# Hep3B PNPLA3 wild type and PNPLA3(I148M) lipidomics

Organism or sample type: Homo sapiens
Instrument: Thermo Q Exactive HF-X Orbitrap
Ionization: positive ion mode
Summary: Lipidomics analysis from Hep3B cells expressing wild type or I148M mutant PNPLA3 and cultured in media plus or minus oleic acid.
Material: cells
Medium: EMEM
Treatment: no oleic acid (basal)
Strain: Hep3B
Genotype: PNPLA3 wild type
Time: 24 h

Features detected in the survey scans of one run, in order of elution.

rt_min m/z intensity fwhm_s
14.31 862.6313 1.9e6 13
14.31 579.5344 1.3e6 8
14.31 619.4693 1.2e6 6
14.31 688.5207 1.0e6 67
14.31 742.5362 8.6e5 9
14.31 1263.8294 8.3e5 5
14.31 798.6284 7.1e5 22
14.31 576.5711 6.7e5 7
14.31 339.2893 6.7e5 12
14.31 681.5821 6.7e5 8
14.32 836.6142 5.9e6 29
14.32 817.6419 3.0e6 19
14.32 631.5656 1.4e6 8
14.32 762.5349 1.2e6 6
14.32 629.5099 1.1e6 7
14.32 794.5666 1.1e6 11
14.32 1391.1050 1.1e6 8
14.32 886.6282 9.4e5 6
14.32 806.6380 9.4e5 28
14.32 792.6698 5.1e5 5
14.34 800.5548 1.8e6 16
14.34 762.5195 1.6e6 12
14.35 833.6510 6.5e6 22
14.35 890.6367 1.7e6 6
14.35 810.6825 1.1e6 5
14.35 768.7919 1.1e6 18
14.35 756.4825 1.0e6 18
14.35 1524.1943 6.0e5 6
14.37 624.5557 9.7e5 8
14.37 1518.1472 7.0e5 9
14.37 1094.7542 6.9e5 9
14.37 783.6247 6.6e5 10
14.37 1417.1194 6.1e5 5
14.37 734.6050 5.8e5 28
14.37 849.6232 5.7e5 6
14.38 1560.1936 1.2e6 9
14.38 852.5783 8.1e5 14
14.40 1530.1443 7.0e5 10
14.40 773.5507 5.1e5 8
14.41 1492.1315 4.6e6 7
14.41 808.6667 3.0e6 6
14.41 762.6625 2.3e6 6
14.41 1550.2095 2.1e6 17
14.41 214.3576 1.5e6 11
14.41 1514.1119 8.6e5 6
14.43 1534.1788 5.7e6 8
14.43 1508.1615 2.6e6 9
14.43 830.6481 1.5e6 6
14.43 830.5214 7.7e5 6
14.43 1603.2437 7.7e5 15
14.43 764.5656 5.7e5 13
14.44 757.6390 1.2e6 4
14.44 1556.1580 1.1e6 10
14.44 825.6117 9.9e5 10
14.44 659.5978 8.7e5 10
14.44 812.7156 6.6e5 6
14.44 758.6055 5.4e5 31
14.46 778.5757 3.7e6 7
14.46 834.6539 3.5e6 21
14.46 1337.8672 2.9e6 7
14.46 1577.2315 2.4e6 17
14.46 1354.8945 2.2e6 6
14.46 1359.8473 1.9e6 8
14.46 766.6124 1.2e6 17
14.46 1568.1656 8.6e5 6
14.46 828.5749 8.4e5 24
14.46 752.5684 6.8e5 12
14.46 1598.2071 5.8e5 15
14.46 936.6504 5.6e5 8
14.47 789.5333 1.9e6 20
14.47 798.0920 6.2e5 18
14.47 784.5213 6.1e5 9
14.47 302.7912 5.4e5 14
14.49 808.0906 6.7e5 8
14.49 1602.2358 6.1e5 18
14.49 1572.1909 5.6e5 11
14.49 788.2262 5.2e5 4
14.50 1576.2253 2.6e6 17
14.50 788.7264 1.8e6 18
14.50 811.1001 1.1e6 15
14.50 1610.2089 6.2e5 8
14.51 788.7014 4.7e6 19
14.51 1150.7827 3.8e6 6
14.51 789.6863 2.5e6 12
14.51 859.2498 9.4e5 10
14.53 849.6192 1.5e6 8
14.53 946.5719 7.9e5 30
14.53 794.6232 5.7e5 15
14.53 886.6279 5.5e5 12
14.55 826.5723 3.7e6 25
14.55 832.6543 2.6e6 24
14.55 892.6066 2.6e6 11
14.55 795.1269 2.2e6 11
14.55 782.1826 2.1e6 11
14.55 878.5861 1.5e6 16
14.55 848.6159 1.3e6 8
14.55 1578.2331 1.2e6 16
14.55 796.1433 1.1e6 15
14.55 783.1738 1.1e6 17
14.55 800.1081 1.0e6 13
14.55 872.5672 7.1e5 15
14.55 644.5975 6.1e5 4
14.58 565.5665 5.0e6 21
14.60 894.6175 9.2e5 15
14.60 672.5254 9.1e5 160
14.60 860.2509 6.5e5 10
14.60 413.7855 5.4e5 3
14.62 1584.1946 8.7e5 7
14.62 766.5736 8.0e5 7
14.62 758.2225 5.6e5 18
14.63 782.6528 3.8e6 6
14.63 804.6329 1.9e6 8
14.63 655.5645 1.3e6 6
14.63 818.5637 1.1e6 5
14.63 764.6387 9.4e5 5
14.63 662.5720 8.7e5 7
14.63 890.6630 6.8e5 28
14.63 762.6633 6.2e5 5
14.63 1120.7698 6.2e5 8
14.65 1121.7747 7.2e5 4
14.68 1328.8780 1.4e6 6
14.68 1333.8332 1.0e6 7
14.69 807.6349 5.0e6 15
14.69 1311.8512 2.1e6 8
14.69 739.5723 5.2e5 26
14.71 526.4313 2.0e6 428
14.71 844.6074 1.5e6 15
14.71 988.7304 6.8e5 10
14.71 842.6544 6.7e5 37
14.71 788.4807 5.3e5 5
14.74 839.6350 3.8e6 21
14.74 1251.8294 9.8e5 7
14.75 562.5562 7.1e5 8
14.75 602.5478 6.9e5 9
14.75 568.5664 5.9e5 7
14.78 838.6316 6.7e6 21
14.78 686.5728 3.9e6 5
14.78 691.5273 2.7e6 5
14.78 580.5657 5.2e5 8
14.80 840.6459 3.5e6 38
14.80 707.4981 1.6e6 7
14.80 1006.8600 9.7e5 29
14.80 1028.9171 8.9e5 25
14.80 341.3050 8.4e5 6
14.83 781.5821 7.5e5 5
14.84 776.6162 3.6e6 50
14.84 725.6076 5.2e5 23
14.86 654.5794 8.3e5 6
14.86 614.5864 7.3e5 5
14.86 632.5976 6.9e5 6
14.89 1151.8145 1.9e6 7
14.89 747.6636 5.4e5 20
14.89 1116.7788 5.1e5 6
14.90 688.5875 4.4e6 6
14.90 693.5433 4.0e6 6
14.90 729.6611 2.1e6 24
14.90 1156.7696 1.7e6 7
14.90 788.6611 1.2e6 8
14.90 671.5614 9.1e5 6
14.90 630.6179 5.2e5 7
14.92 723.6016 4.2e6 31
14.92 868.6062 2.0e6 14
14.92 709.5173 1.8e6 6
14.92 1027.9133 1.2e6 26
14.92 725.6874 8.1e5 24
14.92 441.2975 5.1e5 20
14.93 745.6563 4.4e6 26
14.93 227.0702 1.5e6 309
14.93 271.1515 9.1e5 28
14.93 831.6942 6.6e5 17
14.95 735.5325 7.9e5 6
14.95 818.6464 5.6e5 7
14.96 714.6031 2.4e6 7
14.96 719.5586 2.2e6 6
14.96 796.6655 9.9e5 9
14.99 773.5890 2.3e6 16
14.99 821.6513 1.0e6 10
14.99 828.6921 8.1e5 7
15.01 818.5905 3.2e6 19
15.01 761.6509 2.9e6 21
15.01 1337.8673 2.2e6 6
15.01 822.6363 2.1e6 23
15.01 1484.9198 1.8e6 6
15.01 841.6506 1.7e6 40
15.03 804.5902 6.3e6 7
15.03 1354.8942 1.1e6 6
15.03 1180.7759 5.9e5 11
15.03 1359.8472 5.3e5 6
15.06 1150.7838 1.6e6 7
15.06 823.6401 1.1e6 22
15.06 1175.9768 1.1e6 7
15.06 1303.8218 7.6e5 5
15.06 1203.9980 5.4e5 9
15.07 607.4695 6.6e6 7
15.07 1155.0470 6.4e6 5
15.07 1281.8403 6.3e6 6
15.07 569.5139 1.4e6 5
15.07 848.6149 9.2e5 7
15.07 214.3599 6.4e5 21
15.09 1090.7599 8.6e5 6
